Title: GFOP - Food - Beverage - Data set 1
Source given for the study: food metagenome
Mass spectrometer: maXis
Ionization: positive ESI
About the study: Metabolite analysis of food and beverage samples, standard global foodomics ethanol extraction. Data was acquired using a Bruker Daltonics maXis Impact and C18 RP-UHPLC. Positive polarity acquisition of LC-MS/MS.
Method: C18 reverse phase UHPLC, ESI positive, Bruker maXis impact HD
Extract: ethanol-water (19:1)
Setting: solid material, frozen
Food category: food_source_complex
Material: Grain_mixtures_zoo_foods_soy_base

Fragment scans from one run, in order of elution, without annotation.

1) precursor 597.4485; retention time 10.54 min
81.0699:3 303.2283:5 317.2091:56 318.2145:12 497.3657:2 597.4481:100

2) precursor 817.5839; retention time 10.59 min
95.0846:1 184.0725:2 227.1283:3 275.2024:2 277.2159:2 335.2202:7 336.2202:2 409.2523:2 505.3476:2 523.3598:2 559.4000:5 561.3377:6 562.3548:2 629.4722:5 630.4736:3 631.5745:3 647.4891:4 648.4914:5 653.4688:4 654.4822:3 814.5294:23 815.0361:25 815.4537:2 815.5428:24 816.0325:5 817.5801:100

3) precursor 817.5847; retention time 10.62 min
184.0718:2 227.1242:2 277.2164:3 291.1914:2 293.2086:2 313.2730:2 333.2036:2 335.2199:3 336.2210:2 339.2944:2 505.3440:6 506.3538:2 535.2826:4 536.2840:2 559.3212:3 559.3917:3 561.3427:5 629.4761:6 630.4671:2 631.4728:3 631.5625:2 639.4916:2 647.4862:3 813.5445:2 814.5359:12 815.0372:12 815.5588:43 817.5786:100

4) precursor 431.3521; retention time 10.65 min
135.0830:7 137.0597:10 137.0969:6 151.0761:37 165.0549:16 165.0925:42 166.0957:7 167.0698:100 168.0746:14 175.0766:6 177.0921:8 179.0701:10 179.1088:7 181.0824:8 189.0906:7 191.1079:5 193.0853:14 203.1105:7 205.1222:9 207.1008:23 221.1165:7 235.1353:7 429.3160:11 429.3768:8 431.3538:15

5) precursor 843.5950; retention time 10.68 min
211.0907:3 227.1267:3 293.2093:3 333.2090:4 335.2225:5 531.3659:9 532.3685:2 559.3242:5 561.3340:4 585.4122:6 653.4744:3 655.4971:4 656.4918:3 657.5038:3 673.5012:5 675.5227:3 840.5783:4 841.4636:3 841.5811:79 843.5933:100

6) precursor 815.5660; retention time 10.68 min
135.1168:2 184.0726:3 211.1000:2 227.1281:5 243.2167:1 261.2190:3 293.2122:6 294.2150:3 333.2053:7 334.2067:2 335.2216:2 491.3748:2 505.3492:5 506.3578:2 509.3782:2 537.3423:2 559.3265:5 560.3336:2 627.4605:5 631.4949:2 631.5673:2 649.4605:2 650.4634:2 801.5845:2 802.5964:1 812.5806:2 813.5595:10 815.5657:100

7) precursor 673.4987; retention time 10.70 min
267.1202:8 313.2701:13 322.1747:9 335.1820:10 335.2193:16 337.2690:9 341.3042:10 391.2473:24 392.2552:10 420.2850:16 433.2959:17 434.2939:11 533.3774:25 534.3864:16 551.5074:9 573.4752:9 575.4996:28 576.5007:18 585.4166:23 586.4188:18 615.5041:11 632.5240:9 655.4946:32 656.4992:25 671.4908:34 673.4979:100

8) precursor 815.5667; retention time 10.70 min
125.0933:3 171.1021:2 184.0713:2 189.1110:2 227.1280:10 261.2248:2 263.2342:2 275.1979:3 293.2107:11 335.2222:3 491.3785:3 505.3608:4 506.3560:2 509.3882:5 537.2688:3 537.3435:4 559.3224:4 560.3422:2 627.4586:4 628.4584:2 631.4968:4 795.5739:2 797.5715:2 801.5804:4 811.5538:2 812.5717:3 813.5878:9 815.5660:100

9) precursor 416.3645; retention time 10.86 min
150.0698:16 151.0760:100 152.0829:17 177.0898:5 191.1070:20 416.3687:28

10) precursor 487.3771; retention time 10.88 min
153.0905:19 177.0922:6 179.0700:95 179.1071:5 180.0736:5 203.1114:5 219.1025:6 221.0795:100 222.0827:11 403.3539:7 445.3672:24 487.3765:87

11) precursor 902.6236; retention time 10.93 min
563.3698:3 601.5144:3 679.4495:5 737.5114:3 738.5100:3 899.6342:8 900.5779:4 900.6276:4 902.6221:100

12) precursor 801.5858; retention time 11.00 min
125.0943:2 184.0656:2 227.1338:2 277.2139:3 319.2266:2 335.2216:3 341.3106:2 489.3514:2 505.3571:3 506.3535:2 521.3492:5 527.3367:4 545.3470:6 546.3524:2 613.4848:2 629.4665:2 633.4510:3 633.5060:26 634.5150:9 635.5173:3 783.5728:7 784.5989:3 785.5792:2 798.5737:2 799.4714:3 799.5691:27 801.5856:100

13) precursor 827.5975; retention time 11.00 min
211.0956:4 335.2227:3 531.3609:4 545.3422:7 633.5001:2 639.4929:2 648.5875:3 655.5029:2 659.5261:12 660.5250:5 666.6069:2 809.5976:9 810.5949:6 811.5820:2 824.5884:3 825.5861:22 827.6022:100

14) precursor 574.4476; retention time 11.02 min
147.0824:5 149.1326:3 153.0907:6 165.0918:10 195.0987:5 207.1012:100 208.1045:18 247.1307:4 249.1096:9 413.3717:4 473.3972:7

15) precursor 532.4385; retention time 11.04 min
153.0872:4 165.0916:11 207.1015:100 208.1044:14 249.1108:13 262.2585:5 336.8058:4 365.1060:5 381.8025:8 426.7995:4

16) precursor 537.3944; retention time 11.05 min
203.0559:5 282.2840:8 299.2998:4 318.7940:4 336.8007:12 381.7972:9 535.3201:5 537.3907:100

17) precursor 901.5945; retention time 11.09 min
591.3791:5 592.3694:4 631.4888:3 765.5191:4 897.6296:6 899.6168:12 901.5974:100

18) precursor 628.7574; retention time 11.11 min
121.1011:5 279.2325:5 313.2739:20 319.2235:24 375.2527:6 447.2996:5 621.4324:5 628.7587:100

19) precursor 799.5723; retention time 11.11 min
227.1271:9 275.2022:6 293.2124:4 317.2101:4 351.2592:4 505.3455:7 509.3862:6 543.3307:8 611.4639:10 615.5009:5 631.4890:39 632.4905:16 633.5038:5 657.5068:7 659.5210:5 797.5628:9 799.5740:100

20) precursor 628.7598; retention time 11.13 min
279.2402:4 313.2767:19 319.2247:19 353.2731:5 375.2484:5 389.2483:4 447.2916:4 467.8148:5 591.4982:5 621.4262:4 626.5146:4 628.7576:100

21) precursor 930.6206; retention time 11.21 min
87.0451:3 157.1202:2 200.1221:4 475.2857:3 505.3446:2 533.3335:2 591.3637:3 637.4706:3 649.4141:4 650.4100:3 707.4551:4 823.5400:4 927.6644:3 928.1395:3 928.6735:3 930.6193:100

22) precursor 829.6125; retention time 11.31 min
211.0929:3 227.1295:2 319.2190:3 321.2438:2 531.3625:9 532.3816:3 545.3416:3 546.3531:2 547.3601:6 639.4780:2 640.4996:2 641.5121:4 642.5103:3 658.4996:2 811.6020:4 825.5848:3 826.5939:6 827.5995:57 829.6155:100

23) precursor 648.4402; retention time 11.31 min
447.2912:5 467.3065:5 645.5044:14 648.4412:100

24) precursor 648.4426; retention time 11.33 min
380.7474:5 645.5083:10 646.5309:7 648.4412:100

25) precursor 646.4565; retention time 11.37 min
351.2180:76 389.2531:84 438.2750:83 467.3086:100 563.3735:99

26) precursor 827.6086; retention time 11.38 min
211.0952:4 227.1248:3 319.2255:5 531.3651:8 545.3510:5 547.3470:3 615.4973:3 639.4916:5 640.5013:2 641.4969:2 659.5249:3 811.6100:3 823.5708:3 824.5807:5 825.4236:2 825.5833:14 827.6027:100

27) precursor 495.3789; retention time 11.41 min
493.2275:5 495.3824:100

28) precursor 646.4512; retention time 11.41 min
409.7717:66 447.2961:77 632.0916:100 632.4222:66

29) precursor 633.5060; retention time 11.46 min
633.5073:100

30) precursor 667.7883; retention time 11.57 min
409.2640:5 622.0200:5 651.7671:6 667.7880:100

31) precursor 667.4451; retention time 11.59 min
394.2416:5 438.2863:6 447.2937:6 525.3492:5 667.4514:100

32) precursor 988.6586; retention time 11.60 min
87.0480:4 99.0818:5 115.0758:4 117.0912:4 200.1250:4 475.2907:9 533.3320:5 591.3774:5 823.5399:4 881.5807:4 985.6890:3 985.7305:6 986.1834:4 986.7076:7 988.6603:100

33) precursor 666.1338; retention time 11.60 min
337.2772:47 447.2886:65 651.4420:49 651.7679:100 663.5474:47

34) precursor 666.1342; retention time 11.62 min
429.2811:52 438.2852:64 467.3075:73 493.3648:100 505.3315:59 525.3491:91 621.4189:54 651.7675:91 652.0930:59

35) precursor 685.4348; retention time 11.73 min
685.4359:100

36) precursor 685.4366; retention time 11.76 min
685.4365:100

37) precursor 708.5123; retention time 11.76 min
439.2043:9 440.2090:3 495.2663:69 496.2695:20 497.2735:3 551.3290:90 552.3334:34 553.3341:7 607.3913:100 608.3951:45 609.4006:8 663.4539:87 664.4579:43 665.4602:10

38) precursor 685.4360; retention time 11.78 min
685.4357:100

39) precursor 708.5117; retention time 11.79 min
439.2029:12 495.2654:73 496.2703:21 497.2751:6 551.3292:92 552.3325:38 553.3342:7 607.3923:100 608.3949:45 609.3961:8 663.4540:86 664.4568:41 665.4581:9

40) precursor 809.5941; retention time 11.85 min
211.0938:7 227.1266:4 319.2224:3 508.3729:2 529.3486:17 530.3519:5 531.3672:2 535.2653:2 599.4996:3 600.5042:2 621.4852:5 623.5085:2 639.4899:3 806.5619:2 807.5911:2 809.5905:100

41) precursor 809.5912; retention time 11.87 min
211.0925:7 227.1253:2 319.2277:3 493.3919:2 507.3693:3 515.3724:2 529.3490:17 530.3548:7 599.5074:2 621.4880:5 622.4927:2 641.5206:2 806.5649:2 809.5910:100

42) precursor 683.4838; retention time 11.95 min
615.4956:100 616.4991:52 617.4993:9

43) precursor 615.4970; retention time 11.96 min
559.5139:6 615.4943:100

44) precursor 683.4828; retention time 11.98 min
607.3929:3 615.4965:100 616.4982:42 617.5005:10

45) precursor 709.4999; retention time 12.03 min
90.9782:4 495.2727:3 641.5112:100 642.5153:47 643.5134:7 663.4537:4 705.7946:9 706.1343:12 706.4761:12 706.8101:7

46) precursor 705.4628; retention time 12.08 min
394.2417:4 400.2586:4 417.2427:4 423.2662:5 495.2681:5 533.3230:5 539.3478:4 551.3287:4 568.3687:4 607.3939:6 641.5112:100 642.5157:22 649.4159:4 663.4554:7 690.1330:5 690.4653:9 690.7927:5 703.5771:4 705.4635:45

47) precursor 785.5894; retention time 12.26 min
184.0718:3 187.0394:3 211.0902:4 483.3585:2 505.3520:6 529.3489:4 575.5114:4 597.4837:2 783.5808:2 785.5886:100

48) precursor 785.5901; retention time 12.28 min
184.0764:2 187.0305:3 211.0958:8 489.3630:3 505.3501:5 506.3509:4 529.3544:4 530.3502:3 575.5027:3 597.4707:2 783.6068:3 783.8656:3 785.5907:100

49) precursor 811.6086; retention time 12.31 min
211.0931:7 529.3497:6 531.3604:7 623.5022:5 808.5740:3 811.6066:100

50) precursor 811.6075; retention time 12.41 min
211.0927:8 227.1356:2 233.0777:1 515.3768:1 529.3494:7 530.3571:2 531.3659:6 532.3734:2 551.3337:2 601.5249:2 602.5092:1 623.4985:3 641.5170:1 807.5784:2 808.5750:7 809.5894:4 811.6042:100

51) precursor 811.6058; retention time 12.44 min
211.0950:7 227.1279:2 249.1106:2 529.3508:9 530.3515:2 531.3716:8 532.3690:3 601.5139:2 623.4950:4 624.4855:1 808.5635:3 809.5777:3 811.6066:100
